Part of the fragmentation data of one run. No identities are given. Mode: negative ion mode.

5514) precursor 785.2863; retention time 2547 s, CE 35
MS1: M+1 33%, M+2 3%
271.154 4
284.323 6
285.094 9
299.217 11
427.470 5
442.995 9
447.340 17
469.321 6
477.380 6
566.239 6
591.422 7
604.896 10
605.507 16
609.180 100
609.803 5
623.440 12
709.051 5
725.388 20
737.249 5
741.201 6
753.351 5
767.333 73

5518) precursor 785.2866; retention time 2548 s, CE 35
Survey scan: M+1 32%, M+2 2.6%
283.884 14
298.941 11
358.941 3
417.457 4
438.120 3
447.367 12
457.184 10
513.371 3
531.280 3
591.079 3
605.479 10
609.362 100
623.274 8
659.095 3
669.239 4
675.466 7
705.533 6
723.504 8
725.273 12
735.111 5
741.168 17
767.387 12

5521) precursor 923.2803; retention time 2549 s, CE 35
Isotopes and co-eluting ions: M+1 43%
399.421 12
419.195 39
505.569 34
523.075 31
555.456 45
599.608 30
629.135 76
652.996 19
687.823 20
746.403 20
747.564 58
751.378 18
761.442 23
793.178 14
833.054 23
879.223 100
891.128 35
905.481 75

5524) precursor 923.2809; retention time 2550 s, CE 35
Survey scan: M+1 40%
327.167 28
417.245 35
629.539 58
746.823 85
761.401 100
817.306 47
863.391 96
879.205 28
887.509 83

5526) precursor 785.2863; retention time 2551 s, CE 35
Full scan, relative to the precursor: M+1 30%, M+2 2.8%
269.336 10
313.265 5
449.486 9
461.126 5
551.599 11
563.454 6
579.656 6
588.531 6
597.584 7
607.299 100
611.352 28
624.615 10
625.304 14
673.406 6
679.135 6
697.226 16
701.222 13
721.431 10
727.338 9
743.259 6
768.543 68
769.415 40

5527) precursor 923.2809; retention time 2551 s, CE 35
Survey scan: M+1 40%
399.338 14
400.228 10
405.308 14
524.488 10
580.261 14
581.077 11
598.301 39
617.447 10
629.350 23
630.358 23
632.159 14
649.172 14
726.735 20
748.424 18
760.288 42
762.235 100
803.602 21
834.416 15
837.390 20
844.262 14
862.268 18
880.071 18

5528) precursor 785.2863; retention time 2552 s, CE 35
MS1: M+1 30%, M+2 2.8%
350.406 14
413.159 8
429.394 11
432.455 18
446.049 7
522.365 11
545.444 11
563.276 8
567.024 8
588.579 6
591.214 11
597.545 9
609.488 36
610.333 21
653.484 9
658.085 9
665.505 18
678.623 19
711.562 5
714.356 9
725.420 11
768.465 100

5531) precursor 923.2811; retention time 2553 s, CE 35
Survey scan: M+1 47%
285.193 20
294.130 21
413.030 28
450.448 56
598.388 51
599.008 39
617.199 10
629.151 10
630.256 33
693.026 36
748.674 10
758.579 36
760.442 47
761.636 29
781.018 18
803.654 20
805.369 20
864.094 12
879.146 13
880.401 75
894.401 43
906.097 100

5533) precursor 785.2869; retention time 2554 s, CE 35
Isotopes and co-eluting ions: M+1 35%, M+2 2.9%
256.276 5
361.429 8
432.435 5
447.465 10
451.912 11
516.240 17
525.341 7
563.042 8
605.657 15
657.322 8
662.193 7
726.531 23
738.781 4
740.153 16
741.523 7
742.202 5
750.507 15
753.895 9
768.434 100

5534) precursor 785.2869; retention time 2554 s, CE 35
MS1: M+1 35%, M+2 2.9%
256.101 7
259.196 13
311.029 9
360.306 24
433.400 8
449.387 23
537.301 14
563.545 29
597.220 8
606.663 66
607.381 100
611.060 14
611.697 30
623.450 35
635.748 35
637.402 20
643.536 21
725.405 13
743.128 16
768.324 30
769.496 44

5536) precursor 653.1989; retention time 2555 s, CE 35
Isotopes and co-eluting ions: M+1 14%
285.315 3
315.237 3
325.315 12
326.231 7
327.220 8
477.188 36
507.203 11
508.311 27
509.306 22
529.292 3
550.066 12
551.231 7
590.340 6
591.332 4
592.455 5
593.219 10
609.262 4
617.365 3
621.137 100
625.301 8
634.289 4
635.277 22

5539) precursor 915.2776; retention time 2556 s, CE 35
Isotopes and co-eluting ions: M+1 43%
591.146 9
605.604 17
739.255 100
813.401 18
823.586 9
858.271 39
871.379 5
897.338 7

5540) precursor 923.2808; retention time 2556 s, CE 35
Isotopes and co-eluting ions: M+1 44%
420.856 29
479.239 12
507.487 23
525.042 14
545.193 40
561.339 13
566.415 25
599.211 20
600.202 50
610.069 38
611.041 26
618.570 21
631.072 43
685.301 21
709.447 15
749.167 100
775.215 12
786.973 13
835.477 14
881.034 42
897.324 14
907.292 50

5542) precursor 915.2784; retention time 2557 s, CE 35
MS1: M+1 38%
524.573 17
546.414 33
739.562 100
786.449 78

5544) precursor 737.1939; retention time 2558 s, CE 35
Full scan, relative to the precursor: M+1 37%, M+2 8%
268.256 4
278.163 3
278.824 4
283.345 9
291.921 4
293.286 7
309.184 40
312.132 12
313.319 10
324.164 19
327.147 74
339.186 100
411.096 5
573.488 3
574.304 12
575.178 5
601.097 3
603.764 3
615.364 3
663.603 3
701.036 3
719.497 7

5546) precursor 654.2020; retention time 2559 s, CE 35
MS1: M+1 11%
317.216 16
326.151 17
416.058 10
420.274 9
474.430 14
477.058 27
478.283 55
509.530 17
510.189 6
531.403 9
535.578 11
540.311 6
563.194 6
563.929 8
574.555 9
594.344 30
610.250 19
622.227 100
626.285 14
635.303 10
636.245 70
637.279 25

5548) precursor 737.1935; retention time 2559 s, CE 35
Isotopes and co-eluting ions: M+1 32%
241.181 4
252.092 4
272.713 7
279.311 5
280.991 7
297.172 9
309.201 36
312.233 3
323.918 4
324.723 15
327.236 45
339.258 100
379.368 11
531.378 3
556.365 4
573.497 4
574.312 15
575.242 6
586.643 4
631.143 4
675.153 5
719.312 12

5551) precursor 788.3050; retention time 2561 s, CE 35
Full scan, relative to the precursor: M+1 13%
297.202 36
305.106 23
406.383 26
430.455 34
505.716 47
514.258 25
586.430 11
598.333 12
608.261 100
609.784 36
611.500 15
612.558 49
623.472 73
626.340 18
627.419 54
641.327 16
668.169 35
672.222 21
686.005 18
698.033 44
743.272 36
770.424 22

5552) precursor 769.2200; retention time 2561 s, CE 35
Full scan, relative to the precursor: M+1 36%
445.481 26
450.990 10
588.430 16
593.131 100
607.397 18
647.443 28
666.334 27
683.448 38
690.659 21
692.724 54
707.407 19
721.671 11
725.335 22
750.578 47
751.633 32
753.334 12

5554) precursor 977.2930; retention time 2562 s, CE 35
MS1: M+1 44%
471.194 19
530.179 13
596.176 6
623.409 12
651.055 4
653.171 8
677.301 9
801.413 17
815.374 12
839.536 6
861.354 8
875.478 5
933.507 6
946.996 7
957.353 14
959.195 100

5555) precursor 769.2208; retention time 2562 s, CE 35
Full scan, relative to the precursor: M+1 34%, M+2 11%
331.231 22
340.953 19
533.545 15
540.515 18
563.358 19
565.225 38
566.247 18
593.264 94
623.478 42
651.439 14
652.353 16
683.162 19
689.213 36
707.407 17
709.347 44
733.469 19
750.243 100
751.369 25

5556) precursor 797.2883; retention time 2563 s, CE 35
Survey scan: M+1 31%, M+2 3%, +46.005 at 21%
238.863 36
266.811 35
268.299 30
269.133 61
283.146 97
296.770 35
311.181 11
472.364 28
485.284 14
505.488 20
527.447 16
534.389 38
575.290 100
621.411 61
635.193 61
661.321 15
707.409 21
723.506 48

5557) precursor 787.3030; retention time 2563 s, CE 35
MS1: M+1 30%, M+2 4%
285.169 14
324.782 16
399.129 33
404.935 10
611.504 11
612.460 100
624.233 7
628.082 23
642.339 18
649.369 18
666.552 20
667.308 9
701.528 23
744.540 16
752.569 11
768.297 8
769.549 9
770.338 13

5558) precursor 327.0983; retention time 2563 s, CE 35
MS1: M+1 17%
100.965 11
101.934 8
102.944 4
113.064 8
113.955 4
115.030 2
118.966 51
120.071 28
121.074 12
142.974 4
159.132 6
159.997 4
160.961 39
162.007 20
163.004 100
163.979 51
165.049 52

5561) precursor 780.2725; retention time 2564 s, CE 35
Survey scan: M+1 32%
302.026 72
325.320 24
345.753 23
436.300 21
483.572 32
489.438 42
507.275 22
514.020 16
563.116 76
572.444 50
602.207 19
604.444 19
626.444 18
667.167 34
690.318 68
718.360 100
719.159 45
736.362 24
744.086 26
762.278 16

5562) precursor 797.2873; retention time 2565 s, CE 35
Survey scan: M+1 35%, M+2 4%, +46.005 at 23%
268.049 24
269.001 66
283.248 37
299.307 23
411.383 16
583.529 11
594.171 40
603.392 13
616.671 17
621.562 72
633.160 13
634.052 12
635.145 100
650.470 14
681.698 16
699.298 20
705.378 21
734.875 11
737.296 15
753.219 68
761.341 19
779.448 39

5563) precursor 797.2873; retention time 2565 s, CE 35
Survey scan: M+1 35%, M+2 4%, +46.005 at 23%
299.047 4
325.181 9
429.156 8
577.344 13
593.209 7
595.318 29
622.332 13
623.190 12
635.520 4
636.670 38
637.368 100
667.222 4
678.563 12
709.441 6
711.266 5
713.281 4
736.705 12
739.339 10
755.353 65
762.878 5
780.252 4
781.235 24

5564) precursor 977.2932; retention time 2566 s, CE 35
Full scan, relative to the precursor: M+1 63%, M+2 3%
283.000 5
299.146 25
395.305 6
397.119 5
473.313 8
531.138 7
542.628 9
545.278 11
612.114 6
626.181 4
629.316 7
725.758 8
801.332 25
807.234 8
813.161 9
815.051 12
887.474 18
897.141 6
945.378 9
947.280 54
954.671 12
959.237 100

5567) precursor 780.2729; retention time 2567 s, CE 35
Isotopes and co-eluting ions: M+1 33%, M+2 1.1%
301.789 32
315.806 21
325.251 23
330.293 30
362.987 87
399.324 15
418.144 19
438.195 22
507.956 73
510.194 35
533.230 21
602.464 25
604.562 42
610.444 22
616.563 39
688.676 62
692.099 65
720.238 54
736.290 33
759.103 36
761.575 73
762.374 100

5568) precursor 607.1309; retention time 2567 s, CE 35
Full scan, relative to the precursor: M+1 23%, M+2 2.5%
269.085 100

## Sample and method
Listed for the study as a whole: Petroselinum crispum, blank sample
Acquired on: LTQ-FT (Thermo Fisher Scientific)
Sample: cultivar: Paramount; treatment: greenhouse grown; tissue: shoot
Study: LC-MS analysis of parsley
